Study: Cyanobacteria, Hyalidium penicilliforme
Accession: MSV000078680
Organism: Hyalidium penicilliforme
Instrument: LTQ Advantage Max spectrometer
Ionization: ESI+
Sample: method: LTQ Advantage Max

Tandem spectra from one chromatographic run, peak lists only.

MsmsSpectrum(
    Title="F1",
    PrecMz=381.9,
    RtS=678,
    Mz=np.array([133.0, 179.1, 182.8, 208.9, 219.3, 223.1, 227.0, 230.0, 231.1, 232.1, 235.2, 249.0, 251.1, 254.8, 267.9, 269.0, 278.0, 287.1, 289.5, 300.3, 302.5, 321.7, 323.8, 331.5, 339.7, 344.6, 346.3, 349.2, 350.3, 351.7, 356.9, 363.1, 364.2, 366.0, 366.8, 372.4]),
    intensity=np.array([109, 117, 93, 114, 73, 111, 103, 77, 153, 117, 80, 84, 207, 108, 670, 114, 93, 125, 179, 95, 159, 260, 117, 233, 212, 86, 112, 302, 234, 304, 450, 1000, 767, 180, 98, 280])
)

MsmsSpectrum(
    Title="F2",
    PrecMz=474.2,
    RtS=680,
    Mz=np.array([140.1, 174.2, 211.9, 220.0, 270.3, 304.8, 312.7, 313.5, 317.7, 320.2, 328.3, 332.2, 339.2, 345.1, 356.2, 358.2, 361.2, 368.0, 378.7, 388.9, 392.2, 406.1, 408.0, 418.3, 431.4, 433.8, 439.3, 439.9, 442.0, 443.3, 448.8, 451.8, 455.6, 456.3, 457.2, 465.2]),
    intensity=np.array([54, 37, 73, 54, 38, 37, 31, 84, 38, 39, 86, 37, 58, 30, 74, 1000, 36, 47, 65, 98, 125, 47, 61, 91, 32, 112, 33, 36, 667, 90, 73, 117, 261, 137, 77, 32])
)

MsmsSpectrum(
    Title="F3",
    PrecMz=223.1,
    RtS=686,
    Mz=np.array([78.9, 80.9, 93.1, 95.0, 96.8, 99.9, 100.8, 106.9, 108.9, 110.9, 121.2, 123.2, 125.0, 130.8, 135.0, 137.9, 140.9, 145.1, 148.9, 151.0, 163.0, 165.1, 166.9, 173.0, 176.8, 177.7, 179.7, 180.9, 187.2, 190.9, 195.1, 205.0, 205.9, 211.4, 212.3, 220.3]),
    intensity=np.array([57, 199, 91, 133, 757, 590, 567, 164, 49, 115, 68, 71, 46, 70, 263, 49, 181, 80, 153, 42, 56, 41, 118, 43, 971, 39, 81, 186, 86, 57, 114, 1000, 94, 37, 38, 45])
)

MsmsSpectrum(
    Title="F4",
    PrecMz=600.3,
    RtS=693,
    Mz=np.array([188.0, 373.2, 374.2, 567.3, 568.4]),
    intensity=np.array([145, 443, 80, 1000, 302])
)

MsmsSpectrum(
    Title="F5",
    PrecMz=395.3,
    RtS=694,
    Mz=np.array([348.6, 359.2, 364.5, 377.2, 378.6, 386.3, 387.5]),
    intensity=np.array([125, 31, 42, 258, 37, 1000, 52])
)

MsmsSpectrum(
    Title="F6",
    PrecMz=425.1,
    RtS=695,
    Mz=np.array([128.9, 231.0, 235.0, 237.2, 250.5, 255.1, 258.2, 313.6, 320.4, 336.1, 343.3, 345.0, 349.0, 365.3, 366.8, 367.4, 371.2, 374.2, 375.2, 387.2, 389.2, 393.1, 394.1, 395.7, 397.9, 400.1, 401.4, 402.9, 404.2, 406.5, 407.2, 408.3, 409.3, 410.2, 415.6, 416.2]),
    intensity=np.array([96, 49, 77, 55, 48, 45, 53, 65, 45, 60, 58, 295, 73, 92, 75, 134, 100, 137, 68, 89, 1000, 93, 47, 170, 113, 244, 46, 68, 123, 435, 585, 100, 711, 154, 139, 520])
)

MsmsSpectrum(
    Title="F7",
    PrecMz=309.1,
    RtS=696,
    Mz=np.array([127.0, 153.0, 156.8, 166.8, 171.1, 174.9, 176.9, 180.9, 183.3, 191.2, 200.1, 203.1, 206.1, 207.0, 217.0, 220.1, 235.1, 237.0, 237.9, 243.2, 245.2, 255.1, 260.0, 263.1, 265.1, 273.0, 273.8, 289.9, 291.1, 292.5, 300.4]),
    intensity=np.array([24, 22, 23, 44, 35, 22, 22, 38, 53, 46, 27, 22, 28, 50, 22, 27, 32, 22, 21, 199, 23, 87, 51, 83, 60, 200, 30, 51, 1000, 31, 110])
)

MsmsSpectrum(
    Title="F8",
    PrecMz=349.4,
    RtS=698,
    Mz=np.array([133.0, 151.1, 180.0, 193.0, 196.0, 207.0, 208.1, 219.9, 232.9, 234.0, 235.9, 243.1, 249.4, 251.2, 252.2, 279.1, 280.1, 282.9, 288.4, 289.1, 296.6, 303.1, 305.6, 313.0, 316.6, 317.3, 318.3, 326.2, 327.2, 331.1, 332.2, 333.1, 333.9, 334.9, 339.6, 340.8]),
    intensity=np.array([22, 26, 38, 215, 22, 180, 36, 22, 266, 53, 99, 27, 23, 224, 67, 400, 28, 41, 27, 51, 114, 23, 26, 76, 23, 103, 58, 151, 22, 1000, 252, 30, 34, 38, 55, 41])
)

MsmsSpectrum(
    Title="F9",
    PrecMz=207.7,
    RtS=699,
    Mz=np.array([119.0, 122.1, 122.9, 123.7, 125.9, 134.4, 135.9, 137.9, 144.1, 146.1, 147.8, 149.9, 151.6, 161.0, 162.0, 164.3, 165.1, 166.1, 169.2, 171.2, 180.0, 181.2, 186.7, 189.0, 190.0, 190.9, 192.9, 194.5, 195.6, 197.2, 198.4, 201.6, 202.8, 203.4, 204.1, 207.7]),
    intensity=np.array([42, 190, 164, 45, 49, 247, 317, 230, 69, 116, 312, 173, 593, 50, 99, 104, 91, 104, 54, 62, 304, 145, 187, 130, 1000, 452, 133, 225, 123, 78, 183, 36, 61, 317, 146, 539])
)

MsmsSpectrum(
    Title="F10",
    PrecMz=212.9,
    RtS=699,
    Mz=np.array([78.9, 82.8, 84.9, 93.0, 95.8, 96.7, 99.3, 108.9, 110.9, 118.8, 121.0, 122.8, 135.2, 142.3, 143.2, 149.3, 150.9, 157.0, 159.1, 163.0, 167.1, 168.9, 170.8, 177.1, 180.0, 180.6, 183.1, 185.2, 194.8, 196.1, 198.1, 200.9, 203.4, 207.0, 210.9, 212.7]),
    intensity=np.array([77, 126, 139, 173, 155, 90, 67, 44, 46, 81, 293, 45, 141, 65, 200, 70, 269, 428, 215, 434, 143, 318, 381, 283, 60, 68, 161, 171, 1000, 115, 230, 359, 112, 152, 51, 84])
)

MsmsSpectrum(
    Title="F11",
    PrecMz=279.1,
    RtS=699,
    Mz=np.array([120.1, 148.8, 157.9, 191.1, 201.1, 204.8, 219.0, 222.9, 224.6, 233.2, 236.3, 237.2, 238.5, 243.1, 247.2, 251.3, 261.1, 261.8, 264.5, 268.2, 270.2, 271.5, 279.3]),
    intensity=np.array([27, 189, 25, 31, 30, 1000, 25, 31, 29, 35, 47, 25, 22, 84, 37, 39, 237, 62, 56, 26, 43, 25, 52])
)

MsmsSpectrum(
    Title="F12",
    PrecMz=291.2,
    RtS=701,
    Mz=np.array([116.9, 122.9, 130.9, 132.9, 135.0, 145.0, 146.9, 149.1, 158.9, 161.0, 163.1, 165.0, 170.9, 174.9, 179.0, 183.3, 185.1, 189.1, 193.0, 199.0, 203.0, 207.1, 217.1, 221.0, 227.1, 232.9, 235.2, 236.7, 237.3, 245.3, 255.1, 263.9, 273.1, 273.9, 275.3, 282.1]),
    intensity=np.array([34, 29, 62, 33, 104, 81, 109, 46, 26, 24, 89, 24, 64, 210, 25, 25, 27, 44, 27, 26, 30, 45, 35, 35, 78, 25, 26, 33, 64, 24, 220, 29, 1000, 26, 23, 42])
)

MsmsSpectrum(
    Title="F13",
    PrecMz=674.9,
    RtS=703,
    Mz=np.array([235.3, 242.3, 288.7, 330.1, 349.0, 366.1, 366.9, 434.3, 442.7, 452.7, 510.1, 511.1, 540.7, 544.2, 559.0, 562.1, 575.2, 593.3, 599.5, 621.2, 624.9, 628.4, 630.1, 631.0, 637.3, 638.3, 639.2, 642.1, 643.4, 649.1, 652.5, 653.2, 656.3, 657.4, 660.2, 665.2]),
    intensity=np.array([113, 103, 100, 200, 1000, 761, 388, 106, 167, 164, 144, 118, 236, 112, 120, 107, 133, 186, 121, 134, 331, 100, 187, 150, 104, 118, 142, 241, 476, 315, 143, 162, 910, 645, 215, 310])
)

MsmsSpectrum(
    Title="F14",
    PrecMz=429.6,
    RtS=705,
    Mz=np.array([205.1, 242.9, 263.0, 270.3, 277.1, 285.1, 301.2, 312.4, 314.3, 326.4, 338.7, 340.2, 345.6, 347.1, 348.1, 349.2, 355.3, 364.3, 371.2, 372.2, 375.0, 377.9, 382.9, 385.3, 390.9, 392.2, 393.2, 396.9, 402.5, 409.4, 410.8, 411.8, 412.8, 413.7, 414.5, 420.7]),
    intensity=np.array([50, 82, 56, 52, 44, 48, 79, 44, 97, 95, 50, 46, 76, 743, 191, 177, 80, 73, 1000, 263, 101, 63, 47, 90, 142, 69, 289, 141, 47, 65, 185, 495, 69, 103, 54, 152])
)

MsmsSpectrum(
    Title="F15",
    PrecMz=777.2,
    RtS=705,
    Mz=np.array([364.3, 365.0, 378.0, 411.2, 415.1, 429.0, 435.1, 450.1, 451.0, 457.0, 544.2, 549.4, 550.3, 566.2, 639.2, 651.1, 656.7, 670.7, 684.5, 703.3, 711.0, 713.2, 715.3, 718.0, 719.1, 726.5, 733.8, 736.5, 739.7, 741.3, 744.4, 745.3, 755.3, 758.4, 759.2, 767.2]),
    intensity=np.array([49, 57, 43, 37, 81, 40, 52, 108, 52, 45, 48, 192, 441, 39, 55, 63, 40, 43, 55, 53, 155, 55, 128, 39, 129, 99, 52, 44, 74, 112, 1000, 288, 103, 182, 146, 76])
)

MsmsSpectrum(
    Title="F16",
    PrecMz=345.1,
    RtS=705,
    Mz=np.array([110.9, 119.0, 130.0, 134.1, 136.3, 153.0, 175.2, 186.2, 187.0, 206.4, 209.1, 235.4, 238.6, 245.1, 247.3, 252.9, 261.6, 263.1, 265.0, 268.0, 271.1, 282.7, 286.1, 290.4, 294.9, 296.1, 301.1, 305.1, 309.3, 310.2, 313.2, 325.1, 327.1, 328.5, 336.0, 337.1]),
    intensity=np.array([40, 32, 31, 33, 36, 59, 52, 32, 45, 32, 109, 39, 82, 71, 35, 71, 39, 180, 77, 38, 93, 49, 55, 39, 107, 33, 134, 32, 231, 184, 199, 39, 1000, 269, 61, 87])
)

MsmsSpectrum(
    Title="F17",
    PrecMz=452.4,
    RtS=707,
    Mz=np.array([280.2, 281.2, 420.3, 421.3]),
    intensity=np.array([430, 39, 1000, 187])
)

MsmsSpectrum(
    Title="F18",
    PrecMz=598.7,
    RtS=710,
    Mz=np.array([188.0, 373.1, 567.3]),
    intensity=np.array([118, 340, 1000])
)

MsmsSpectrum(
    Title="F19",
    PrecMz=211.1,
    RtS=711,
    Mz=np.array([70.8, 71.8, 85.9, 104.8, 106.9, 108.8, 111.9, 121.0, 122.8, 124.9, 126.9, 132.6, 142.2, 143.0, 147.1, 153.6, 154.9, 157.2, 161.1, 165.2, 166.0, 167.3, 169.0, 170.1, 175.0, 179.1, 182.2, 182.9, 183.8, 186.6, 188.0, 193.0, 196.1, 198.7, 200.4, 211.0]),
    intensity=np.array([44, 43, 43, 80, 30, 117, 34, 72, 149, 67, 118, 52, 46, 54, 168, 35, 432, 38, 45, 181, 45, 75, 456, 35, 124, 170, 168, 621, 168, 32, 108, 1000, 163, 60, 289, 52])
)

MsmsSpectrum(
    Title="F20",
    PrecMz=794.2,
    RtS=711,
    Mz=np.array([365.3, 622.1, 678.2, 761.5, 762.1, 776.2]),
    intensity=np.array([21, 346, 147, 96, 1000, 24])
)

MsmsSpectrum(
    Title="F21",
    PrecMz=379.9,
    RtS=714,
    Mz=np.array([123.0, 124.8, 153.1, 166.6, 173.1, 193.1, 198.9, 233.1, 235.7, 239.2, 243.0, 250.8, 260.1, 263.9, 272.3, 274.8, 280.9, 282.1, 284.1, 295.3, 318.3, 318.9, 322.8, 334.5, 336.0, 344.2, 345.2, 348.4, 349.4, 352.6, 355.1, 360.9, 361.7, 362.3, 364.4, 366.0]),
    intensity=np.array([444, 146, 162, 116, 190, 100, 439, 99, 254, 341, 619, 162, 203, 621, 116, 660, 403, 357, 321, 120, 188, 128, 448, 212, 380, 229, 242, 512, 212, 130, 276, 1000, 126, 804, 753, 338])
)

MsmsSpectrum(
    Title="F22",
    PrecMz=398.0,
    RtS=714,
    Mz=np.array([227.3, 242.3, 243.1, 249.9, 314.6, 315.2, 323.6, 339.5, 340.1, 354.5, 355.2, 363.8, 365.2, 372.8, 379.0, 379.8, 381.6, 382.3, 388.2, 388.9]),
    intensity=np.array([20, 47, 53, 39, 47, 31, 28, 310, 100, 28, 26, 301, 112, 1000, 55, 173, 191, 30, 72, 492])
)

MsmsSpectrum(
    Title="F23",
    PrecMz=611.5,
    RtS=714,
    Mz=np.array([298.5, 324.1, 326.4, 353.3, 355.0, 355.9, 356.9, 359.4, 372.0, 411.8, 415.2, 429.2, 447.1, 451.3, 468.9, 480.2, 483.3, 493.2, 496.3, 499.5, 515.7, 518.1, 519.1, 524.3, 543.4, 553.3, 564.9, 566.5, 567.3, 576.2, 579.4, 584.5, 593.0, 594.4, 595.6, 602.4]),
    intensity=np.array([176, 174, 230, 232, 411, 553, 210, 187, 903, 251, 198, 208, 147, 139, 135, 163, 142, 136, 192, 201, 270, 582, 599, 134, 141, 256, 507, 189, 374, 276, 503, 180, 900, 1000, 461, 157])
)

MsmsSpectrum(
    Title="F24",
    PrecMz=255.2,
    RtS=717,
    Mz=np.array([81.0, 87.9, 99.8, 101.8, 108.9, 116.0, 116.9, 129.9, 130.7, 139.0, 146.8, 149.9, 156.9, 158.1, 168.9, 171.1, 175.2, 178.8, 183.1, 184.7, 185.3, 197.1, 199.2, 204.5, 211.3, 212.3, 213.2, 214.0, 218.9, 222.1, 227.0, 235.1, 237.1, 239.8, 242.9, 247.3]),
    intensity=np.array([39, 1000, 113, 116, 88, 252, 38, 307, 61, 35, 47, 30, 30, 35, 40, 98, 34, 32, 71, 45, 57, 76, 162, 131, 125, 74, 216, 93, 56, 26, 123, 33, 794, 36, 69, 84])
)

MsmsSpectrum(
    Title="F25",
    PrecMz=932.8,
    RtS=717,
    Mz=np.array([356.1, 452.5, 502.9, 591.2, 605.0, 619.0, 659.5, 690.0, 704.4, 732.1, 747.8, 760.2, 766.4, 777.0, 780.4, 790.2, 797.9, 801.6, 803.2, 832.5, 837.9, 841.7, 852.0, 852.7, 863.9, 867.9, 871.2, 877.9, 894.0, 895.2, 899.6, 900.4, 901.7, 913.1, 914.1, 915.1]),
    intensity=np.array([188, 314, 118, 94, 152, 248, 89, 125, 172, 244, 78, 325, 82, 87, 222, 170, 403, 181, 215, 101, 158, 83, 109, 208, 210, 142, 96, 156, 153, 268, 77, 548, 177, 130, 224, 1000])
)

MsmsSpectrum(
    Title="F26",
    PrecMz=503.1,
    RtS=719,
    Mz=np.array([183.4, 243.1, 250.1, 324.3, 359.6, 361.1, 365.4, 379.6, 383.6, 385.0, 392.1, 421.4, 423.1, 435.0, 436.0, 438.5, 443.0, 445.3, 458.2, 462.6, 463.5, 465.1, 467.3, 470.3, 471.1, 472.1, 473.4, 475.1, 478.1, 483.1, 484.4, 485.3, 486.2, 488.4, 494.1, 500.9]),
    intensity=np.array([147, 187, 305, 150, 136, 108, 114, 358, 98, 116, 114, 275, 124, 234, 118, 140, 101, 129, 233, 269, 121, 107, 195, 106, 161, 285, 184, 97, 161, 214, 1000, 320, 196, 99, 372, 140])
)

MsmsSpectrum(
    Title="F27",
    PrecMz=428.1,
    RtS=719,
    Mz=np.array([144.8, 165.1, 197.2, 217.0, 243.6, 255.5, 276.3, 297.1, 308.3, 330.4, 342.6, 346.5, 348.2, 355.2, 368.3, 371.4, 373.1, 387.6, 390.0, 391.5, 392.2, 395.6, 400.5, 402.7, 403.8, 408.6, 409.3, 410.2, 411.2, 412.0, 412.8, 414.7, 418.4, 419.1, 419.9, 428.3]),
    intensity=np.array([86, 65, 113, 98, 104, 65, 218, 98, 91, 135, 120, 138, 527, 290, 117, 244, 107, 315, 154, 143, 336, 194, 227, 719, 117, 192, 1000, 951, 457, 545, 129, 195, 414, 441, 117, 65])
)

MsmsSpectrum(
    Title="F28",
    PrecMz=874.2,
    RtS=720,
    Mz=np.array([380.1, 436.6, 442.9, 505.0, 526.9, 534.6, 574.3, 607.4, 608.2, 634.5, 642.0, 672.1, 697.5, 701.1, 708.8, 732.1, 742.0, 757.2, 761.5, 766.8, 768.0, 793.3, 808.6, 820.8, 824.0, 827.3, 828.8, 835.5, 837.2, 838.4, 841.2, 842.1, 851.8, 855.2, 856.5, 861.4]),
    intensity=np.array([203, 129, 119, 122, 93, 111, 91, 80, 89, 82, 127, 187, 111, 458, 183, 97, 98, 225, 167, 141, 318, 156, 317, 157, 113, 409, 118, 162, 259, 150, 918, 1000, 237, 596, 573, 95])
)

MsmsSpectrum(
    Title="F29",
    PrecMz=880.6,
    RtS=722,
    Mz=np.array([348.7, 461.3, 482.2, 532.2, 572.0, 579.8, 596.1, 596.9, 598.2, 600.0, 623.4, 643.1, 657.3, 666.3, 672.2, 690.8, 708.0, 722.9, 734.0, 739.8, 750.9, 751.9, 762.2, 764.3, 795.7, 811.8, 816.1, 819.0, 835.8, 847.6, 848.5, 849.4, 861.3, 862.2, 863.3, 871.9]),
    intensity=np.array([35, 42, 67, 32, 55, 61, 168, 43, 49, 32, 49, 45, 66, 46, 68, 66, 362, 143, 290, 42, 1000, 141, 138, 96, 49, 35, 71, 109, 146, 350, 39, 32, 78, 171, 157, 94])
)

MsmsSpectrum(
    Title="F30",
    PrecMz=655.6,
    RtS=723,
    Mz=np.array([267.2, 275.2, 301.2, 340.1, 343.1, 344.5, 354.5, 369.3, 410.8, 428.1, 436.2, 449.5, 471.1, 486.4, 492.2, 493.9, 497.5, 509.3, 518.7, 519.5, 524.0, 542.2, 550.0, 556.7, 569.9, 575.7, 582.9, 595.3, 598.4, 611.2, 619.3, 623.3, 636.5, 637.3, 638.2, 646.2]),
    intensity=np.array([139, 90, 111, 178, 87, 148, 170, 98, 180, 201, 94, 89, 113, 100, 353, 343, 104, 88, 120, 81, 77, 166, 234, 174, 142, 120, 147, 183, 125, 444, 282, 836, 123, 1000, 779, 221])
)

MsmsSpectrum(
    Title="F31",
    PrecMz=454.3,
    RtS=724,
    Mz=np.array([280.1, 281.2, 282.1, 420.3, 421.5, 422.3, 423.2, 436.2]),
    intensity=np.array([130, 163, 167, 70, 115, 1000, 21, 31])
)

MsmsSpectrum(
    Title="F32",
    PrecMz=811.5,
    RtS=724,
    Mz=np.array([329.1, 483.9, 484.6, 524.4, 553.3, 554.4, 585.3, 586.3, 602.4, 603.5, 693.8, 694.5, 695.4, 705.5, 710.6, 711.7, 712.6, 722.5, 723.5, 738.6, 750.4, 753.4, 754.6, 761.2, 768.5, 769.5, 778.1, 779.3, 780.3, 793.4, 794.5]),
    intensity=np.array([24, 25, 23, 44, 174, 66, 142, 40, 153, 62, 38, 559, 202, 30, 58, 28, 58, 333, 139, 40, 54, 1000, 434, 42, 110, 76, 30, 211, 60, 117, 78])
)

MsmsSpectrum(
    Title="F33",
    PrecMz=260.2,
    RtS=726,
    Mz=np.array([97.8, 126.3, 143.9, 145.7, 148.7, 151.1, 156.4, 158.9, 161.9, 178.3, 188.0, 189.9, 193.2, 204.0, 204.6, 205.6, 213.8, 218.5, 224.2, 226.0, 229.2, 232.3, 242.0, 243.2, 244.1, 245.9, 250.7]),
    intensity=np.array([20, 40, 20, 27, 114, 59, 62, 25, 25, 36, 76, 25, 117, 164, 27, 32, 95, 69, 56, 33, 40, 54, 1000, 66, 69, 58, 132])
)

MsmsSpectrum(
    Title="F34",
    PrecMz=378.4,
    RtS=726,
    Mz=np.array([120.2, 137.8, 156.9, 160.2, 166.9, 184.2, 209.9, 225.3, 237.1, 246.0, 261.1, 264.7, 270.5, 276.1, 278.0, 284.4, 290.3, 296.1, 300.8, 306.0, 307.2, 314.3, 318.1, 332.3, 334.1, 336.2, 342.2, 343.1, 346.0, 346.9, 350.6, 358.9, 360.3, 361.1, 362.5, 369.2]),
    intensity=np.array([40, 103, 49, 58, 29, 182, 123, 48, 36, 63, 104, 156, 67, 82, 133, 151, 42, 59, 96, 45, 100, 163, 36, 50, 139, 89, 236, 71, 51, 324, 106, 60, 1000, 354, 245, 45])
)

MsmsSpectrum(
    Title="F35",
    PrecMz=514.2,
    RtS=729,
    Mz=np.array([368.9, 369.6, 386.6, 435.3, 436.0, 442.1, 452.2, 467.8, 470.1, 482.0, 486.0, 496.1]),
    intensity=np.array([98, 383, 25, 65, 1000, 25, 155, 84, 97, 480, 30, 775])
)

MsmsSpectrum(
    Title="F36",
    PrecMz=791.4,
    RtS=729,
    Mz=np.array([378.0, 379.1, 563.2, 564.2, 565.3, 697.1, 729.1, 758.3, 759.4]),
    intensity=np.array([43, 45, 179, 455, 79, 76, 43, 1000, 258])
)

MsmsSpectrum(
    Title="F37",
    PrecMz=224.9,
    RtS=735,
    Mz=np.array([70.8, 71.9, 91.0, 95.1, 98.8, 105.0, 109.1, 112.9, 118.9, 122.9, 126.7, 128.2, 136.9, 147.0, 150.9, 153.3, 155.2, 164.9, 168.9, 179.3, 181.3, 183.0, 184.6, 186.8, 188.8, 189.5, 197.0, 201.3, 202.0, 206.9, 208.0, 210.2, 213.0, 219.1, 221.6, 222.5]),
    intensity=np.array([107, 76, 37, 44, 53, 81, 91, 66, 72, 51, 97, 60, 127, 284, 106, 134, 99, 125, 207, 37, 149, 200, 53, 68, 193, 39, 101, 149, 78, 1000, 190, 51, 89, 41, 234, 114])
)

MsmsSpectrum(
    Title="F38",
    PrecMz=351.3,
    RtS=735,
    Mz=np.array([121.0, 173.3, 188.1, 193.0, 209.0, 215.4, 217.0, 221.0, 233.0, 242.2, 243.1, 245.4, 251.0, 252.0, 253.2, 257.3, 263.2, 268.6, 271.2, 276.6, 280.6, 315.1, 321.6, 323.2, 326.5, 329.5, 332.4, 333.1, 334.2, 335.6, 342.3]),
    intensity=np.array([21, 31, 29, 189, 90, 25, 23, 32, 204, 59, 133, 23, 272, 66, 24, 28, 31, 47, 36, 23, 26, 48, 49, 36, 44, 28, 121, 1000, 171, 59, 26])
)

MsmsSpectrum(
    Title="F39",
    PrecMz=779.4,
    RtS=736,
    Mz=np.array([438.4, 450.9, 504.1, 519.4, 520.3, 522.2, 547.4, 553.3, 554.7, 573.2, 598.5, 607.1, 648.3, 652.4, 661.5, 662.4, 663.5, 673.5, 678.3, 679.6, 690.4, 694.4, 699.3, 717.7, 719.2, 720.1, 721.3, 722.3, 729.3, 735.3, 736.4, 742.4, 743.2, 746.3, 747.5, 761.2]),
    intensity=np.array([64, 66, 30, 1000, 302, 25, 37, 151, 47, 31, 36, 28, 29, 49, 28, 455, 101, 43, 34, 51, 28, 29, 46, 26, 26, 33, 505, 136, 68, 45, 86, 28, 36, 136, 82, 96])
)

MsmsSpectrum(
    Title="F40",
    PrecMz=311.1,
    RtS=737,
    Mz=np.array([122.9, 142.9, 144.9, 162.8, 172.0, 181.0, 183.2, 184.9, 191.9, 197.9, 199.2, 208.1, 209.0, 209.7, 211.8, 212.9, 225.1, 227.8, 243.2, 257.0, 266.9, 273.1, 275.0, 276.6, 279.0, 283.2, 286.4, 292.6, 293.2, 294.4, 295.3, 296.0, 296.7, 302.0, 302.9, 311.0]),
    intensity=np.array([62, 42, 42, 50, 59, 98, 107, 49, 90, 318, 52, 50, 220, 125, 126, 53, 46, 60, 117, 47, 45, 88, 252, 161, 273, 114, 58, 443, 938, 50, 262, 1000, 713, 110, 127, 42])
)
